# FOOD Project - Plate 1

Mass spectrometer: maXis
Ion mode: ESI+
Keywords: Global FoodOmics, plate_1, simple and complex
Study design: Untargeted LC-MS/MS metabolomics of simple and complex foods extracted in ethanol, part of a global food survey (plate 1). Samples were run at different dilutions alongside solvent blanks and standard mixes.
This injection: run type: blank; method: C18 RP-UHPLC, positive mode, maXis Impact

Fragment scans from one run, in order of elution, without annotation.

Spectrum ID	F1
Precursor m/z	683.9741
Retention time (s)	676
  Ion m/z         I
-------------------
  467.307      1000
  496.334       996
  380.244       942
  612.414       942
  438.293       876
  621.405       731
  496.833       723
  505.315       707
  641.433       682
  409.265       661
  525.350       657
  681.462       599
  592.880       562
  371.235       542
  612.913       542
  583.383       537
  117.090       512
  409.772       500
  563.359       496
  592.387       488
  679.456       488
  418.256       475
  534.839       463
  554.374       459
  663.453       442
  351.228       438
  421.928       430
  680.464       430

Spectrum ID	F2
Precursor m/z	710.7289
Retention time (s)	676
  Ion m/z         I
-------------------
  710.728      1000
  707.479       284
  707.231       190
  707.970        92
  504.331        88
  708.471        88
  707.726        80
  117.091        78
  649.436        77
  591.390        68
  696.229        67
  695.972        61
  555.364        59
  533.352        57
  706.983        56
  468.314        52
   99.082        52
  352.219        52
   87.045        51
  490.310        51
  453.293        50
  367.218        47
  696.961        45
  445.950        44
  584.377        44
  445.271        43
  570.375        43
  388.240        43

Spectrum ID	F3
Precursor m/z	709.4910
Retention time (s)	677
  Ion m/z         I
-------------------
  706.976      1000
  707.224       963
  707.476       776
  706.477       454
  707.721       417
  706.732       383
  707.977       346
  696.211       281
  540.354       250
  695.979       220
  584.887       219
  511.330       188
  475.303       186
  388.240       182
  424.272       177
  504.330       177
  696.463       173
  345.209       169
  461.287       168
  693.472       166
  706.914       157
  117.093       155
  374.226       155
  606.405       148
  466.297       146
  628.430       144
  454.283       140
  664.951       140

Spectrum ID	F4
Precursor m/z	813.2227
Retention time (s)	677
  Ion m/z         I
-------------------
  813.228      1000
  482.316        64
  511.339        57
  438.292        54
  179.117        51
  525.352        48
  380.242        45
  496.331        44
  583.394        42
  767.517        40
  764.532        38
  809.791        36
  395.256        35
  780.029        35
  453.291        34
  447.296        33
  547.362        33
  710.475        33
  453.796        32
   99.078        31
  732.998        31
  157.106        31
  226.958        30
  593.393        30
  331.202        29
  461.293        29
  454.294        29
  569.868        29

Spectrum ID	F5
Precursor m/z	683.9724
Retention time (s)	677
  Ion m/z         I
-------------------
  175.132      1000
  525.351       978
  117.092       964
  496.337       942
  505.329       855
  467.307       757
  467.811       728
  438.784       717
  679.464       692
  621.897       638
  583.391       630
  650.416       609
  438.289       605
  612.415       591
  380.254       569
  496.834       562
  349.181       515
  641.435       515
  409.265       511
  663.451       507
  554.878       478
  447.289       475
  563.372       457
  166.091       431
  583.893       424
  400.261       395
  554.370       377
  389.247       362

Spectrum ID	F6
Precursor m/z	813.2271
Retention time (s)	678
  Ion m/z         I
-------------------
  813.226      1000
  467.311        50
  525.349        46
  764.531        43
  764.194        41
  157.124        38
  482.817        36
  511.838        34
  313.199        33
  487.328        33
  361.220        32
  525.854        31
  496.326        31
  794.797        31
  453.799        30
  511.341        29
  540.853        29
  477.307        28
  547.358        27
  380.253        26
  497.353        26

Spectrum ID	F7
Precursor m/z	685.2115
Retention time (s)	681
  Ion m/z         I
-------------------
  685.212      1000
  612.418       133
  467.310       124
  496.324       106
  583.400       100
  438.286        93
  447.277        92
  525.854        84
  612.923        72
  525.354        67
  351.222        66
  409.264        63
  592.372        62
  418.258        61
  389.236        60
  505.333        59
  592.880        58
  581.341        57
  679.458        56
  380.244        55
  144.079        54
  438.789        51
  466.306        50
  641.432        49
  409.768        46
  642.433        46
  476.304        46
  613.422        46

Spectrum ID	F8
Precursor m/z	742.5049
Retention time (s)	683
  Ion m/z         I
-------------------
  721.978      1000
  722.236       802
  175.133       720
  739.752       708
  409.268       617
  721.739       580
  739.503       564
  467.307       539
  554.365       498
  496.324       494
  380.245       490
  739.011       486
  117.093       461
  564.358       457
  525.283       453
  447.292       440
  641.371       428
  739.264       428
  438.281       420
  641.931       395
  642.391       379
  467.824       375
  738.768       375
  739.971       375
  351.230       370
  466.809       370
  460.299       350
  583.411       346

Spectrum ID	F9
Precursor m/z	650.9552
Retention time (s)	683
  Ion m/z         I
-------------------
  438.284      1000
  460.300       911
  555.365       881
  533.833       871
  388.249       861
  647.445       822
  649.030       782
  525.344       752

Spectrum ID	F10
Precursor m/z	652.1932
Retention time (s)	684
  Ion m/z         I
-------------------
  652.193      1000
  438.293        58
  448.296        47
  554.353        42
  380.252        39
  525.349        36
  554.866        36
  447.287        36
  453.292        34
  233.175        33

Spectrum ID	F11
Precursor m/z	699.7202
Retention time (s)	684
  Ion m/z         I
-------------------
  699.723      1000
  696.471       201
  696.212       178
  696.720       109
  696.642        83
  555.369        80
  461.292        71
  453.797        65
  685.216        65
  696.969        60
  157.122        59
  497.322        55
  453.291        54
  533.846        49
  540.846        48
  117.092        48
  504.320        46
  527.350        46
  555.875        46
  435.260        45
  526.357        45
  490.318        42
  540.360        42
  633.513        42
  649.946        41
  533.336        41
  519.336        40

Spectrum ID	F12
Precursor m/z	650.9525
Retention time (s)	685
  Ion m/z         I
-------------------
  649.443      1000
  449.280       787
  546.373       713
  647.441       672
  555.350       656
  584.377       656
  453.291       631
  108.087       623

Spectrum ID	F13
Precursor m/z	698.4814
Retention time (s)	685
  Ion m/z         I
-------------------
  696.469      1000
  696.222       823
  695.972       747
  695.722       578
  695.470       505
  696.048       479
  410.251       390
  695.856       333
  696.959       331
  696.712       306
  533.347       277
  505.329       274
  117.091       269
  467.301       261
  175.132       250
  388.242       250
  446.272       247
  696.160       247
  548.361       234
  623.398       231
  670.458       229
  685.461       223
  518.343       218
  635.422       218
  482.318       215
  526.344       212
  425.762       207

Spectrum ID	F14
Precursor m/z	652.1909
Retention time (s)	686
  Ion m/z         I
-------------------
  652.192      1000
  467.313        76
  554.367        55
  525.856        52
  475.298        47
  496.330        43
  525.351        42
  380.248        41
  439.290        36
  447.294        35
  577.393        35
   99.082        35
  461.305        34
  467.805        33

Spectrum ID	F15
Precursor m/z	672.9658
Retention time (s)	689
  Ion m/z         I
-------------------
  467.311      1000
  670.462       715
  496.326       667
  669.646       661
  554.368       650
  628.403       645
  409.267       613
  447.287       602
  496.829       527
  144.074       511
  670.952       484
  351.220       473
  669.853       468
  467.808       457
  621.418       436
  641.457       436
  652.448       419
  541.334       414
  302.203       409
  641.930       409

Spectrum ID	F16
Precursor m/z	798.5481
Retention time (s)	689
  Ion m/z         I
-------------------
  798.550      1000
  438.290        60
  780.276        59
  547.357        53
  402.261        49
  175.134        48
  780.521        45
  525.351        45
  460.295        44
  795.553        40
  117.091        39
  496.324        38
  467.312        37
  583.386        36
  409.271        33
  179.116        32
  795.293        31
   99.082        31
  447.298        31
  373.236        29
  721.994        29
  605.403        29
  780.022        28
  496.833        27
  576.895        26
  389.258        26
  781.013        26
  431.780        25

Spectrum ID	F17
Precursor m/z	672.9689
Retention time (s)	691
  Ion m/z         I
-------------------
  525.357      1000
  669.834       983
  496.342       942
  670.255       893
  669.968       711
  175.133       703
  409.266       703
  669.448       686
  512.827       645
  670.185       645
  351.226       628

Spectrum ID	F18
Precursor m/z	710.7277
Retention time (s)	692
  Ion m/z         I
-------------------
  710.729      1000
  707.868        65
  707.661        58
  679.460        52
  115.076        48
  707.484        45
  707.222        45
  467.311        44
  380.752        42
  438.788        42
  708.284        41
  133.085        39
  233.174        38
  525.353        38
  518.344        38
  409.265        37
  699.468        37
  489.323        36
  424.275        33
  431.782        32
  371.240        30
  417.262        28
  157.123        28
  621.407        28
  469.963        27
  511.320        26
  576.880        26
  672.437        26

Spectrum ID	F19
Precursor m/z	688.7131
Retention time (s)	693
  Ion m/z         I
-------------------
  688.715      1000
  685.457       256
  686.442       201
  685.211       111
  613.404        90
  685.716        83
  453.293        81
  562.376        78
  674.203        73
  135.001        67
  584.392        64
  439.279        63
  402.264        62
  687.063        62
  533.351        59
  511.835        58
  684.970        58
  681.444        57
  513.662        56
  591.896        56

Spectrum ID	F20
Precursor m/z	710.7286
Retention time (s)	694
  Ion m/z         I
-------------------
  710.729      1000
  525.354        58
  496.325        58
  707.876        57
  707.219        50
  708.070        46
  467.313        44
  708.262        42
  409.269        40
  489.316        37
  554.878        37
  707.478        36
  707.669        36
  351.226        36
   87.048        35
  621.411        34
  157.122        33
  585.368        32
  380.242        32
  554.378        30
  518.333        29
  389.253        29
  175.132        28
  614.379        28
  383.243        28
  438.296        28
  699.467        28
  643.405        27

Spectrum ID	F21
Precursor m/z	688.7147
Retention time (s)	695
  Ion m/z         I
-------------------
  688.715      1000
  685.458       114
  685.210        91
  686.441        83
  686.800        77
  584.380        63
  642.421        59
  687.141        58
  438.794        52
  117.097        50
  429.286        50
  468.297        48
  424.266        44
  606.399        44
  540.346        43
  137.107        42
  233.178        42
  685.715        40
  562.371        40
  497.318        39
  525.360        38

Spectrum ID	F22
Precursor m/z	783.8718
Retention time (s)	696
  Ion m/z         I
-------------------
  783.877      1000
  780.273       255
  780.522       232
  780.776       165
  780.027       134
  781.030       116
  467.307        82
  380.250        80
  438.291        77
  117.092        74
  409.269        71
  781.281        62
  467.812        43
  496.822        43
  505.336        40
  769.763        40
  157.122        38
  389.255        35
  583.397        35
  496.328        35
  438.792        33
  506.341        33
  233.177        32
  621.441        32
  737.513        32
  525.341        32
  554.867        32
  583.902        31

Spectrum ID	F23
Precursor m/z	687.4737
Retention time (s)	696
  Ion m/z         I
-------------------
  685.437      1000
  684.654       815
  684.448       797
  684.856       568
  684.963       453
  475.302       365
  684.241       359
  613.404       336
  685.208       333
  562.369       325
  684.718       263
  468.310       260
  685.967       258
  424.277       255
  511.853       255
  687.474       255
  518.831       250
  475.802       216
  565.366       206
  685.059       206
  426.277       203

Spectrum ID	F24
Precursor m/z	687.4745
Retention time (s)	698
  Ion m/z         I
-------------------
  685.444      1000
  684.459       960
  684.655       681
  562.367       438
  684.718       435
  685.041       431
  619.411       427
  684.839       406
  554.369       384
  685.216       384
  684.960       373
  410.254       352
  133.086       348
  417.262       344
  482.306       344
  628.414       344
  380.242       330
  475.316       330
  497.321       330
  584.375       326
  117.093       315
  684.258       308
  381.242       304
  388.243       304
  435.270       304
  634.929       304
  468.289       301
  460.297       297

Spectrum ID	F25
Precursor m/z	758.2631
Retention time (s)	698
  Ion m/z         I
-------------------
  758.258      1000
  755.008       237
  721.730       116
  754.758       115
  755.257       102
  754.510        96
  743.740        92
  117.092        90
  157.122        82
  700.487        82
  403.255        77
  755.519        76
  447.293        64
   99.080        62
  671.456        62
  613.411        61
  743.992        60
  108.086        58
   89.061        57
  441.281        56
  591.384        55
  505.334        54
  744.248        52
  425.265        50
  497.327        49
  650.435        49
  693.460        49
  226.950        47

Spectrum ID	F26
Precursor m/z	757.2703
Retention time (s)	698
  Ion m/z         I
-------------------
  755.007      1000
  754.494       871
  754.751       834
  754.255       512
  755.251       417
   89.059       331
  115.075       325
  722.238       319
  233.174       307
  754.003       301
  396.246       267
  584.393       267
  721.737       267
  541.353       258
  747.266       248
  380.245       245
  736.766       233

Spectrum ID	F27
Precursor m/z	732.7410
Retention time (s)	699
  Ion m/z         I
-------------------
  732.742      1000
  496.330       132
  438.294       129
  554.377       127
  525.346       119
  699.722       119
  699.966        96
  409.775        84
  467.309        83
  186.121        81
  157.105        68
  447.293        66
  144.079        62
  713.433        60
  408.264        59
  342.220        58
  716.460        54
  731.079        52
  117.091        52
  526.343        51
  699.465        51
  658.420        48
  177.113        47
  437.274        47
  351.222        47
  233.174        46
  409.266        46
  524.014        46

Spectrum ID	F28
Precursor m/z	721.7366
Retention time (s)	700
  Ion m/z         I
-------------------
  721.733      1000
  438.288       105
  583.393        91
  467.312        88
  719.484        84
  409.267        73
  525.354        66
  447.291        66
  496.324        66
  117.090        64
  719.825        60
  554.368        60
  688.964        57
  389.249        54
  438.790        52
  688.719        51
  699.480        50
  525.847        49
  553.319        49
  643.419        47
  437.240        46
  496.835        46
   99.080        45
  467.815        43
  685.430        43
  612.415        42
  380.251        42
  621.421        42

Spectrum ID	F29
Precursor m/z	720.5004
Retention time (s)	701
  Ion m/z         I
-------------------
  716.876      1000
  409.266       934
  700.231       847
  699.975       822
  525.347       788
  717.078       739
  117.092       662
  175.134       596
  438.291       579
  496.335       571
  717.985       571
  409.765       568
  447.292       543
  549.846       516
  554.381       505
  525.850       481
  371.241       477
  611.355       477
  717.728       460
  467.308       457
  717.479       457
  146.094       449
  380.251       408
  583.396       408
  438.792       401
  700.479       383
  699.714       359
  718.226       345

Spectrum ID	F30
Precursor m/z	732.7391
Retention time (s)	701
  Ion m/z         I
-------------------
  732.746      1000
  409.272       118
  117.091       104
  525.351       101
  700.218        93
  699.981        85
  583.895        84
  583.384        80
  175.132        79
   87.046        76
  215.141        73
  438.289        72
  389.250        69
  554.870        67
  621.420        67
  496.331        62
  612.412        59
  144.080        58
  721.988        57
  584.385        57
  641.425        57
  520.318        55
   99.079        54
  221.138        54
  688.959        54

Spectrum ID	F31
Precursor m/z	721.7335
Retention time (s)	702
  Ion m/z         I
-------------------
  721.734      1000
  525.349        96
  554.372        84
  380.247        72
  612.915        71
  583.400        70
  409.264        69
  496.331        65
  467.308        59
  175.131        57
  719.847        56
  393.243        55
  679.454        53
  611.365        52
  438.286        51
  719.483        51
  525.850        46
  528.667        45
  389.251        44
  621.419        42
  496.828        42
  505.342        42
  661.438        41
  244.164        40
  166.095        40
  215.145        40
  685.440        40
  641.437        39

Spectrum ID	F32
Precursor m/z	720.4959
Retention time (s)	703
  Ion m/z         I
-------------------
  700.220      1000
  716.877       984
  699.975       961
  717.078       795
  525.345       648
  688.717       641
  186.123       614
  700.472       610
  717.480       595
  717.723       583
  612.920       479
  505.337       444
  612.416       444
  520.325       432
  554.884       432
  554.369       421
  467.316       413
  636.903       409
  496.335       402
  717.279       402
  166.092       394
  409.271       390
  718.228       382
  607.386       378
  491.307       359
  669.403       351
  717.963       344
  570.375       336

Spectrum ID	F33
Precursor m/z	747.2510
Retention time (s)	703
  Ion m/z         I
-------------------
  747.252      1000
  744.251       163
  743.755       128
  743.993       123
  710.738        99
  732.993        91
  744.507        76
  115.073        65
  732.754        52
  490.321        51
  743.494        50
  710.471        50
  352.217        49
  345.206        49
  439.272        49
  117.091        48
  374.232        46
  547.368        45
  555.367        45
  699.711        43
  672.432        42
  416.936        41
  133.087        41
  548.351        40
  410.258        40
  570.353        39
  592.377        39
  454.282        38

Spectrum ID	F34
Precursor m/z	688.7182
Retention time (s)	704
  Ion m/z         I
-------------------
  688.716      1000
  417.265        66
  686.446        61
  554.366        55
  555.363        43
  467.310        42
  687.150        40
  133.085        40
  685.440        39
  583.393        35
  497.326        33
  576.388        30
  381.233        29
  409.263        29
  606.396        29
  605.403        28
  489.322        28
  569.386        27
  175.136        27
  503.316        27
  635.416        27
  255.155        26
  416.938        26
  525.854        26
  620.405        25
  685.948        25
  447.284        25
  685.232        25

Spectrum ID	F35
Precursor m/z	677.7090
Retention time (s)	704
  Ion m/z         I
-------------------
  677.709      1000
  676.036       113
  675.655       104
  675.834        80
  674.458        75
  675.443        74
  591.403        72
  467.307        67
  674.703        57
  570.376        55
  446.281        52
  417.774        48
  489.325        47
  505.329        44

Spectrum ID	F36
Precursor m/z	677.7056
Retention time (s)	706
  Ion m/z         I
-------------------
  677.708      1000
  675.647        91
  675.849        87
  675.447        70
  533.353        63
  463.294        60
  366.232        58
  344.218        56
  598.396        55
  388.245        52
  511.337        48
  674.945        48
  475.309        46
  562.364        45
  627.418        43

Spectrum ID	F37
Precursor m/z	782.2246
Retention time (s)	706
  Ion m/z         I
-------------------
  780.525      1000
  780.273       883
  780.027       569
  409.267       499
  467.312       365
  496.330       315
  438.288       304
  525.847       286
  583.392       275
  563.374       266
  438.790       263
  447.289       263
  612.418       262
  186.127       261
  380.248       254
  525.351       254
  621.417       251
  737.502       240
  496.830       233
  505.335       227
  215.143       225
  157.123       207
  747.753       207
  554.363       205
  322.211       204
  244.165       197
  747.504       191
  389.256       190

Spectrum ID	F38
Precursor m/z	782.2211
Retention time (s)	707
  Ion m/z         I
-------------------
  780.524      1000
  780.270       842
  780.019       602
  409.267       484
  438.287       371
  496.330       335
  583.393       335
  554.371       328
  467.307       321
  621.415       301
  157.102       295
  554.873       276
  117.091       270
  737.499       253
  612.407       239
  505.335       210
  351.225       205
  389.246       200
  525.353       196
  467.809       192
  679.457       188
  747.258       184
  447.298       183
  496.829       183
  157.125       177
  215.151       177
   99.081       162
  380.250       158

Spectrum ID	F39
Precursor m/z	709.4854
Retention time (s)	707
  Ion m/z         I
-------------------
  707.668      1000
  707.870       959
  707.462       820
  706.969       620
  706.477       595
  438.290       534
  447.291       503
  688.969       503
  689.213       470
  525.353       431
  706.726       399
  707.223       366
  380.242       362
  583.393       348
  409.263       344
  389.240       327
  683.422       313
  117.091       307
  672.929       280
  496.828       274
  411.245       266
  525.851       254
  554.376       254
  233.173       239
  496.327       231
  371.244       229
  393.210       229
  467.307       229

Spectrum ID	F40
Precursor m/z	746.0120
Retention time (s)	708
  Ion m/z         I
-------------------
  743.741      1000
  743.501       817
  743.007       643
  743.265       543
  743.998       513
  562.378       439
  628.919       407
  725.465       354
  526.331       319
  710.976       316
  710.480       310
  511.337       289
  635.924       286
  711.228       280
  432.279       271
  621.420       260
  555.359       245
   99.080       239
  475.302       236
  453.294       233
  447.276       227
  628.424       227
  731.089       227
  381.238       224

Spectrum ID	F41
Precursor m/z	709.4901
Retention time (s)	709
  Ion m/z         I
-------------------
  707.870      1000
  707.476       894
  707.666       527
  525.350       490
  496.331       477
  706.476       468
  706.982       460
  554.373       428
  438.284       416
  706.732       354
  393.208       352
  117.094       317
  447.298       302
  689.215       295
  707.234       295
  467.310       289
  688.972       287
  683.421       243
  380.248       241
  409.268       241
  389.247       232
  612.417       230
  555.394       224
  396.928       222
  641.436       222
  643.912       215
  699.481       202
  409.766       198

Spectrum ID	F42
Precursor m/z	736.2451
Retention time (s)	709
  Ion m/z         I
-------------------
  736.245      1000
  732.738       177
  733.249       149
  732.991       115
  721.726       109
  732.499        77
  699.468        68
  699.720        55
  733.505        55
  721.990        54
  175.130        49
  475.318        49
  403.245        47
  352.214        45
  513.330        45
  441.300        44
   87.045        41
  699.975        40
  388.241        39
  446.284        39
  721.472        39
  474.983        36
  635.429        36
   99.079        35
  733.737        35
  468.304        35
  548.345        34
  733.891        34

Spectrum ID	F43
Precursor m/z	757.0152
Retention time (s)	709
  Ion m/z         I
-------------------
  754.499      1000
  754.695       805
  736.495       693
  754.263       658
  754.893       527
  754.756       473
  736.989       335
  754.004       304
  395.239       280
  736.740       257
  540.356       245
  736.248       242
  184.071       238
  583.898       223
  409.769       197
  511.337       195
  755.249       195
  744.001       185

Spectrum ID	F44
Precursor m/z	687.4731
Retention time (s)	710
  Ion m/z         I
-------------------
  684.968      1000
  684.657       825
  431.280       741
  684.462       720
  684.720       705
  496.324       512
  685.233       512
  467.313       488
  446.289       419
  438.287       413
  685.461       407
  583.899       404
  389.256       398
  490.309       389
  460.300       365
  497.330       358
  612.416       358
  505.333       340
  432.775       337
  380.750       334
  483.307       328
  525.353       322
  583.387       319
  554.381       310
  157.121       307
  667.422       298
  402.266       295
  439.276       295

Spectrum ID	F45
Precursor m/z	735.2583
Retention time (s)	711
  Ion m/z         I
-------------------
  732.995      1000
  732.494       903
  732.745       771
  721.737       396
  733.239       348
  117.092       308
  699.979       295
  731.995       260
  519.327       232
  733.504       223
  731.687       213
  700.467       207
  732.230       207
  497.326       204
  504.326       204
  699.464       186
  700.221       183
  157.120       181
  391.230       171
  418.262       155
  583.366       155
  410.255       151
  722.490       148
  403.758       146
  699.745       141
  606.391       135
  699.708       135
  721.947       135

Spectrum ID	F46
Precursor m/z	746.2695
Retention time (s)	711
  Ion m/z         I
-------------------
  743.509      1000
  743.758       837
  744.003       721
  743.256       633
  725.738       476
  742.996       347
  569.373       344
  469.290       337
  744.496       330
  133.085       323
  710.476       310
  711.239       296
  533.346       286
  438.787       282
  744.250       282
  438.289       279
  720.490       275
  134.089       269
  693.461       265
  731.676       259

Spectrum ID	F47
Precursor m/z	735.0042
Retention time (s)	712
  Ion m/z         I
-------------------
  732.496      1000
  732.996       958
  732.744       733
  733.243       602
  732.254       510
  731.984       408
  731.478       312
  395.759       309
  699.718       306
  699.978       291
  721.981       275
  642.421       272
  467.319       251
  468.300       241
  725.512       238
  475.317       233
  554.877       230
  233.176       225
  577.870       209
  657.425       209
  349.178       207
  635.915       207
  592.395       202
  409.268       199

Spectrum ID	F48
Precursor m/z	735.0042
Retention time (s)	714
  Ion m/z         I
-------------------
  732.741      1000
  732.496       907
  732.992       612
  117.092       441
  733.484       413
  731.988       406
  175.134       380
  732.249       378
  733.241       373
  541.346       348
  490.309       345
  721.987       305
  533.346       302
  721.740       300
  699.982       292
  505.333       290
  396.244       287
  417.266       277
  721.481       275
  722.478       272
  467.312       237
  519.331       232
  468.304       227
  721.879       227
  330.199       219
  699.467       217
  591.889       209
  591.384       207

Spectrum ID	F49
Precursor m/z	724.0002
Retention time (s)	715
  Ion m/z         I
-------------------
  721.983      1000
  721.738       890
  722.477       555
  721.478       445
  722.231       393
  710.728       237
  710.479       226
  710.968       170
  688.728       160
  688.971       149
  157.122       130
  133.088       125
  621.435       120
  720.810       118
  490.310       105
  665.457       100
  526.329        99
  555.359        95
  650.435        95

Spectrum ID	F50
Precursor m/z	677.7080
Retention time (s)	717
  Ion m/z         I
-------------------
  677.708      1000
  117.090        46
  409.267        46
  675.849        40
  475.307        33
   99.079        31
  446.277        31
  467.809        31
  525.352        31
  490.310        30
  675.641        29
  438.286        27
  175.131        25
  377.216        25
  461.291        25
  576.373        24
  606.401        23
  496.332        23
  598.402        22
  372.231        22
  577.381        21
  637.415        21
  555.356        21
  674.953        21
  482.323        20
   87.044        20
  431.275        20
  519.336        20

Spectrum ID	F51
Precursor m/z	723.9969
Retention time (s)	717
  Ion m/z         I
-------------------
  721.734      1000
  721.479       760
  721.989       623
  722.482       380
  722.237       358
  688.711       273
  710.979       242
  710.487       180
  711.233       175
  707.875       168
  685.439       163
  710.715       153
  707.675       148
  403.261       140
  689.211       140
  468.285       131
  461.800       126
  525.357       115
  410.260       112
  445.960       108
  533.348       108
  489.311       106
